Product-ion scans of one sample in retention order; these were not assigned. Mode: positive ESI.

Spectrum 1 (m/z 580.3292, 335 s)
faint at m/z 159.089	234.028	398.266.
moderate at m/z 190.051	355.266.
intense at m/z 162.056	208.061.

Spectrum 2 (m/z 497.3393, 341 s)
faint at m/z 56.694	58.526	96.211	124.160	163.566	184.074	278.601	366.461.
intense at m/z 497.339.

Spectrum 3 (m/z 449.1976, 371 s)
faint at m/z 136.932	227.094	246.990	248.271	313.204	323.386	335.071	393.171	415.217	431.187.
moderate at m/z 154.942	190.963	210.968	228.979.
intense at m/z 172.953	449.198.

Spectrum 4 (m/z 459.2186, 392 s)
faint at m/z 136.931	198.969	210.968	212.984	228.980	417.286.
moderate at m/z 154.942	190.964	441.208.
intense at m/z 172.953	459.219.

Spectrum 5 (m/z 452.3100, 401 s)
faint at m/z 69.070	83.086	84.081	115.037	155.011	281.304	299.314	378.277.
moderate at m/z 298.310	434.303	452.315.
intense at m/z 280.300.

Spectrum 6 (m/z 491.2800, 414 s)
faint at m/z 104.107	155.011	195.003	208.938	349.316.
intense at m/z 176.992	251.030	491.277.

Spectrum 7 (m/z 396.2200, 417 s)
faint at m/z 169.026	173.011	185.011	189.006	203.022	271.084	284.093	299.116	333.151	336.184	338.186	356.197	373.190	378.209.
moderate at m/z 215.058	335.167.
intense at m/z 337.183	355.194.

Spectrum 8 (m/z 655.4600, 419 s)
faint at m/z 336.180	338.184	356.197	373.207.
moderate at m/z 335.166	355.194.
intense at m/z 337.183.

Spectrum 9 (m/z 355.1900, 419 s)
faint at m/z 95.016	131.001	145.017	173.011	193.913	203.023	259.212	259.780	271.084	313.318	338.184	339.408.
moderate at m/z 174.989	189.006	215.057	335.167	355.194.
intense at m/z 337.183.

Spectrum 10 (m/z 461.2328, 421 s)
faint at m/z 59.085	107.004	210.968	443.230.
moderate at m/z 154.942	190.963.
intense at m/z 172.953	461.235.

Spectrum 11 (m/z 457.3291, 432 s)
faint at m/z 50.037	57.897	98.090	212.011	321.278	322.281	388.876.
intense at m/z 457.330.

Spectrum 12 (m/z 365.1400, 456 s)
faint at m/z 91.931	98.060	126.055	138.056	144.066.
moderate at m/z 301.145.
intense at m/z 365.138.

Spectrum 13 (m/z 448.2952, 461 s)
faint at m/z 90.977	91.928	151.076	168.956	184.046	224.984	304.972	364.238	409.164	430.345.
moderate at m/z 98.984	184.074	186.968	204.979.
intense at m/z 155.011	183.042	299.234	448.295.

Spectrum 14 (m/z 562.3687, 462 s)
faint at m/z 71.930	255.069	270.091.
moderate at m/z 55.935	72.938	90.948	113.977	129.972	131.987	151.977	155.987	238.065	251.075	252.081	256.076	269.084	306.129.
intense at m/z 308.144.

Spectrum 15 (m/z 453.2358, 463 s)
moderate at m/z 62.982	124.938	156.964.
intense at m/z 421.210	453.237.

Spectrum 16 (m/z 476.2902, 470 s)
faint at m/z 105.053	290.752.
intense at m/z 313.215	476.291.

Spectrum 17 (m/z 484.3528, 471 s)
faint at m/z 322.282.
moderate at m/z 321.277.
intense at m/z 484.353.

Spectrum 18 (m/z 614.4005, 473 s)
faint at m/z 55.935	72.937	90.948	129.972	133.966	151.977	165.971	183.983	255.069	264.080	275.074	278.096	291.104	295.099.
moderate at m/z 277.087	332.143	335.164.
intense at m/z 334.159.

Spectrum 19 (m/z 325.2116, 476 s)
moderate at m/z 213.092.
intense at m/z 325.212.

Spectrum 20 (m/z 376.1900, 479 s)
faint at m/z 238.066	328.149	330.165	331.134	334.163	336.171	353.178.
moderate at m/z 333.151.
intense at m/z 335.167.

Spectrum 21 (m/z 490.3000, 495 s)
faint at m/z 57.061	90.977	138.030	202.939	278.022	391.155.
intense at m/z 341.244	490.305.

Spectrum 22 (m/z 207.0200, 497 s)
faint at m/z 116.972	165.114	165.991	184.002.
moderate at m/z 133.975.
intense at m/z 115.964.

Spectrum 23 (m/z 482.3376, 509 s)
faint at m/z 59.050	79.881	104.107	186.065	221.238	296.828	319.259	370.986	413.085.
intense at m/z 482.336.

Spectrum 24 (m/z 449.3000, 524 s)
faint at m/z 59.043	95.900	110.119	117.889	184.074	219.236	228.006	346.805.
moderate at m/z 98.984.
intense at m/z 155.011	183.042.

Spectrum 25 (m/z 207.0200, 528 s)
faint at m/z 113.964	116.972	148.087	156.991	165.114	165.991	184.002.
moderate at m/z 133.975.
intense at m/z 115.964.

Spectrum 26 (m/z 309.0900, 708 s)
faint at m/z 90.977	138.993	186.993	204.020	210.009	227.036	228.020	229.015	269.067	309.089.
intense at m/z 268.062.

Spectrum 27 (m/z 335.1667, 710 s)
faint at m/z 65.035	72.938	75.946	95.951	230.875	288.880	301.815	328.113	331.137.
moderate at m/z 270.869	333.152.
intense at m/z 335.167.

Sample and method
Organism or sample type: Mus musculus
Mass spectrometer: Q Exactive
Study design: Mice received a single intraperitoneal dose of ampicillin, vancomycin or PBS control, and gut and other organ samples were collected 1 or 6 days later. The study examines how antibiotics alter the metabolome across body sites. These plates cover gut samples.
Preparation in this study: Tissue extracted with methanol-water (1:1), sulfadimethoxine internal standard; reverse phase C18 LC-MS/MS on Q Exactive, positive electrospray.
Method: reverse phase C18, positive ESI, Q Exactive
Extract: methanol-water (1:1)
Material: caecum
Project: ABX 3D Mouse Plates 1-16
